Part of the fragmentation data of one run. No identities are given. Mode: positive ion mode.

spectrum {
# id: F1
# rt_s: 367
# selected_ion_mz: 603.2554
Peak,m/z (Th),rel. int.
1,151.079,22
2,172.100,18
3,259.100,18
4,261.109,37
5,321.260,22
6,337.103,42
7,352.802,21
8,359.236,19
9,365.136,100
10,366.145,56
11,406.086,18
12,412.171,19
13,415.200,18
14,454.146,18
15,476.033,19
16,508.082,19
17,563.127,21
18,592.725,22
}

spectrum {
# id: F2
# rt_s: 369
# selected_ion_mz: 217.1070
Peak,m/z (Th),rel. int.
1,87.054,44
2,105.018,64
3,105.038,100
4,106.040,46
5,135.962,57
6,145.034,81
7,158.051,46
8,158.080,68
9,160.924,57
10,160.989,45
11,170.051,65
12,176.962,45
13,177.102,41
14,184.129,56
15,193.004,50
16,194.138,48
17,195.051,51
18,217.105,92
}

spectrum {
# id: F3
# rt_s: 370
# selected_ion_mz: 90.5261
Peak,m/z (Th),rel. int.
1,79.015,28
2,79.027,23
3,87.006,25
4,88.022,100
5,88.046,5
}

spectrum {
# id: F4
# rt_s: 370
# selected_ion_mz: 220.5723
Peak,m/z (Th),rel. int.
1,104.023,37
2,105.032,100
3,115.075,29
4,125.097,30
5,160.992,44
6,162.971,28
7,163.080,29
8,179.005,48
9,193.007,30
10,194.061,30
11,197.008,31
12,197.047,39
13,198.011,33
14,200.146,29
15,203.104,43
16,207.028,31
17,209.061,70
18,218.064,45
}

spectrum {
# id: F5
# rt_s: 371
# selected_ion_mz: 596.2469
Peak,m/z (Th),rel. int.
1,95.086,18
2,125.088,17
3,172.096,25
4,244.949,22
5,252.130,16
6,253.132,14
7,254.102,16
8,337.097,23
9,365.138,100
10,366.142,40
11,366.229,16
12,378.224,16
13,419.196,16
14,458.124,15
15,481.227,16
16,484.288,25
17,577.139,28
18,578.138,22
}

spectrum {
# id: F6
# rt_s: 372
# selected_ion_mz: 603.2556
Peak,m/z (Th),rel. int.
1,163.076,14
2,206.170,9
3,243.100,8
4,246.135,8
5,261.110,48
6,261.172,9
7,262.116,10
8,322.248,9
9,329.173,10
10,362.136,8
11,365.137,100
12,366.138,35
13,369.199,9
14,472.128,9
15,526.244,10
16,540.090,8
17,545.328,9
18,597.401,9
}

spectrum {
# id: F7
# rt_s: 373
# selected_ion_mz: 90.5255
Peak,m/z (Th),rel. int.
1,76.513,27
2,78.197,9
3,79.018,100
4,79.519,29
5,85.517,34
6,88.022,66
7,89.021,29
8,90.524,25
}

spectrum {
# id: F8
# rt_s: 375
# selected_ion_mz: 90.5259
Peak,m/z (Th),rel. int.
1,79.020,88
2,88.024,100
}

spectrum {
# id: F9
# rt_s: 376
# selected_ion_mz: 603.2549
Peak,m/z (Th),rel. int.
1,83.088,6
2,163.077,6
3,171.131,7
4,243.095,6
5,261.110,37
6,262.112,10
7,359.917,6
8,362.139,6
9,365.136,100
10,365.182,7
11,366.138,26
12,427.105,9
13,434.251,7
14,434.802,7
15,503.124,6
16,508.220,8
17,515.196,7
18,601.371,7
}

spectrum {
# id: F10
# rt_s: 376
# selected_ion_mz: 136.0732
Peak,m/z (Th),rel. int.
1,97.992,36
2,124.021,29
3,124.054,20
4,134.049,21
5,136.074,100
}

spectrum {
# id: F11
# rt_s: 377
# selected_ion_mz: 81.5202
Peak,m/z (Th),rel. int.
1,79.018,100
}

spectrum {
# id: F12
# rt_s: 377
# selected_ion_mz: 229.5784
Peak,m/z (Th),rel. int.
1,97.109,26
2,105.036,50
3,131.972,34
4,149.060,35
5,160.988,49
6,163.077,30
7,172.092,29
8,178.141,41
9,179.002,34
10,180.001,27
11,187.128,49
12,193.153,37
13,197.013,39
14,199.064,43
15,201.109,38
16,205.999,45
17,209.064,100
18,211.095,24
}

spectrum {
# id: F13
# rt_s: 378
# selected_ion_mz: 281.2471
Peak,m/z (Th),rel. int.
1,81.071,76
2,96.089,80
3,97.103,75
4,133.086,83
5,133.107,75
6,143.103,88
7,149.135,84
8,157.128,100
9,162.139,80
10,163.156,84
11,171.181,77
12,201.007,92
13,207.076,73
14,211.167,75
15,215.059,75
16,229.129,76
17,241.235,76
18,252.126,75
}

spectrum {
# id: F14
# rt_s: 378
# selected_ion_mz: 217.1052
Peak,m/z (Th),rel. int.
1,105.035,42
2,106.033,25
3,151.982,20
4,158.154,17
5,160.992,62
6,164.099,9
7,179.002,35
8,180.033,20
9,194.105,25
10,195.048,42
11,197.014,41
12,198.190,20
13,203.161,9
14,215.026,32
15,217.106,100
}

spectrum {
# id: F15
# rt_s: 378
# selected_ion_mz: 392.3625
Peak,m/z (Th),rel. int.
1,83.085,7
2,124.112,6
3,150.020,6
4,178.996,7
5,223.224,7
6,258.026,6
7,276.263,6
8,325.902,7
9,349.354,12
10,350.356,11
11,351.026,6
12,353.179,7
13,357.320,6
14,369.065,8
15,375.331,10
16,376.204,7
17,390.179,6
18,392.363,100
}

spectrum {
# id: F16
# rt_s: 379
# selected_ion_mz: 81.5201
Peak,m/z (Th),rel. int.
1,76.849,80
2,79.017,100
}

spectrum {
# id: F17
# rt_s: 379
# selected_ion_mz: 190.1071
Peak,m/z (Th),rel. int.
1,87.047,53
2,130.090,62
3,132.985,43
4,134.900,4
5,143.977,50
6,148.095,23
7,149.048,45
8,149.937,52
9,161.020,51
10,165.987,38
11,168.110,46
12,171.121,63
13,177.131,30
14,178.048,43
15,179.089,57
16,190.110,100
}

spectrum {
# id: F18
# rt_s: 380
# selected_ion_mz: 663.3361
Peak,m/z (Th),rel. int.
1,89.064,16
2,121.063,10
3,211.072,12
4,244.035,12
5,319.197,10
6,325.320,15
7,337.200,12
8,365.135,44
9,389.072,12
10,401.249,10
11,423.943,16
12,531.584,11
13,543.383,12
14,562.382,11
15,583.431,22
16,637.862,11
17,660.447,12
18,663.335,100
}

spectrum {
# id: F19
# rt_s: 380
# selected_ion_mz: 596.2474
Peak,m/z (Th),rel. int.
1,252.123,8
2,281.126,9
3,314.934,10
4,363.332,9
5,365.133,100
6,366.141,41
7,368.359,9
8,384.159,9
9,385.299,11
10,403.267,9
11,436.537,9
12,441.515,13
13,516.999,9
14,517.368,17
15,517.470,13
16,518.384,13
17,553.525,9
18,577.131,8
}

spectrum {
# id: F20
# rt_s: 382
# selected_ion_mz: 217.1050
Peak,m/z (Th),rel. int.
1,96.134,26
2,105.036,20
3,130.087,29
4,144.039,26
5,148.975,19
6,157.986,20
7,161.080,36
8,173.075,32
9,176.988,25
10,177.950,22
11,189.069,23
12,195.050,56
13,197.013,26
14,201.047,28
15,201.120,32
16,201.154,23
17,215.030,19
18,217.102,100
}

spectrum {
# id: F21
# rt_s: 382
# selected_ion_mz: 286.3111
Peak,m/z (Th),rel. int.
1,110.072,21
2,137.130,15
3,144.097,18
4,163.080,17
5,164.077,8
6,183.052,13
7,186.150,16
8,187.136,20
9,211.063,15
10,225.156,19
11,229.117,18
12,235.203,13
13,252.051,17
14,268.309,17
15,274.074,20
16,284.278,14
17,284.331,32
18,286.309,100
}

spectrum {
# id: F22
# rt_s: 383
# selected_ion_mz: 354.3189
Peak,m/z (Th),rel. int.
1,89.043,62
2,95.013,63
3,100.062,61
4,133.096,60
5,185.118,68
6,211.072,53
7,219.035,64
8,220.942,66
9,255.249,69
10,269.071,59
11,307.112,70
12,313.029,53
13,313.298,67
14,330.069,52
15,331.299,100
16,331.345,66
17,332.321,59
18,354.317,83
}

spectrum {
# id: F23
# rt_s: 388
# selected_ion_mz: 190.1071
Peak,m/z (Th),rel. int.
1,87.044,38
2,90.084,23
3,93.046,24
4,97.029,30
5,97.099,44
6,105.035,34
7,129.001,40
8,130.087,34
9,131.092,40
10,148.844,45
11,150.103,27
12,153.092,32
13,163.967,26
14,167.958,25
15,168.071,38
16,171.170,30
17,178.059,37
18,190.105,100
}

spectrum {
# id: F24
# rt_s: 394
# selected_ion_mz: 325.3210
Peak,m/z (Th),rel. int.
1,112.121,26
2,118.098,21
3,121.035,22
4,127.149,24
5,199.157,19
6,208.975,27
7,213.090,19
8,247.248,18
9,249.036,21
10,256.120,22
11,261.256,18
12,279.136,21
13,283.253,22
14,285.278,23
15,318.288,21
16,322.298,20
17,323.177,22
18,325.323,100
}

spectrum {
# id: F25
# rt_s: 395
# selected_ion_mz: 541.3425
Peak,m/z (Th),rel. int.
1,133.085,41
2,144.076,22
3,155.098,22
4,173.158,21
5,233.079,32
6,258.912,22
7,261.114,23
8,262.111,38
9,337.112,22
10,345.735,23
11,490.301,22
12,507.491,35
13,530.357,22
14,530.837,31
15,535.311,21
16,538.359,22
17,538.869,30
18,541.344,100
}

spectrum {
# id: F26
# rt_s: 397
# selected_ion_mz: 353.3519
Peak,m/z (Th),rel. int.
1,81.071,26
2,83.083,23
3,99.056,22
4,99.080,26
5,101.041,23
6,111.116,26
7,172.095,27
8,182.111,24
9,217.088,27
10,310.346,25
11,326.114,27
12,331.207,24
13,331.303,47
14,332.298,34
15,333.312,27
16,343.177,24
17,351.341,59
18,353.351,100
}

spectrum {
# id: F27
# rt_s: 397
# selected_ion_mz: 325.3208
Peak,m/z (Th),rel. int.
1,97.097,25
2,99.112,19
3,125.055,19
4,157.108,19
5,158.129,27
6,166.051,17
7,201.145,18
8,207.045,17
9,223.827,21
10,223.996,25
11,247.013,18
12,283.263,20
13,284.268,17
14,285.278,24
15,299.126,19
16,303.668,18
17,323.305,18
18,325.322,100
}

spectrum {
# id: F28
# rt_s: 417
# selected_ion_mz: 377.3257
Peak,m/z (Th),rel. int.
1,89.059,35
2,113.131,20
3,128.151,20
4,132.077,24
5,133.084,71
6,144.075,28
7,149.061,21
8,166.084,30
9,177.113,22
10,178.114,25
11,191.015,20
12,195.124,100
13,196.123,34
14,305.143,20
15,336.015,22
16,355.147,23
17,375.302,21
18,377.320,74
}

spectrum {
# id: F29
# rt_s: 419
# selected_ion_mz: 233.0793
Peak,m/z (Th),rel. int.
1,97.050,20
2,105.031,13
3,109.060,22
4,158.081,36
5,159.005,15
6,172.096,25
7,173.098,18
8,175.039,10
9,178.999,18
10,188.084,15
11,190.110,14
12,190.969,13
13,192.091,19
14,194.133,17
15,205.036,17
16,209.064,17
17,209.938,13
18,233.079,100
}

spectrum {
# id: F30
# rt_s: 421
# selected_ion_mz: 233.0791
Peak,m/z (Th),rel. int.
1,82.067,11
2,87.045,13
3,105.041,13
4,109.073,14
5,130.089,15
6,134.077,12
7,151.062,12
8,160.987,14
9,172.099,32
10,174.104,16
11,175.084,14
12,176.103,14
13,183.116,14
14,191.092,15
15,192.113,14
16,193.001,11
17,210.114,12
18,233.078,100
}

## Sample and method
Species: Homo sapiens
Instrument: maXis (Bruker Daltonics maXis series)
Preparation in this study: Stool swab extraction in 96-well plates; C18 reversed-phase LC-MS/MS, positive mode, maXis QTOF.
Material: human stool
Study: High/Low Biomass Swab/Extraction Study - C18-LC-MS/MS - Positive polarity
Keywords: HighBiomass, LowBiomass
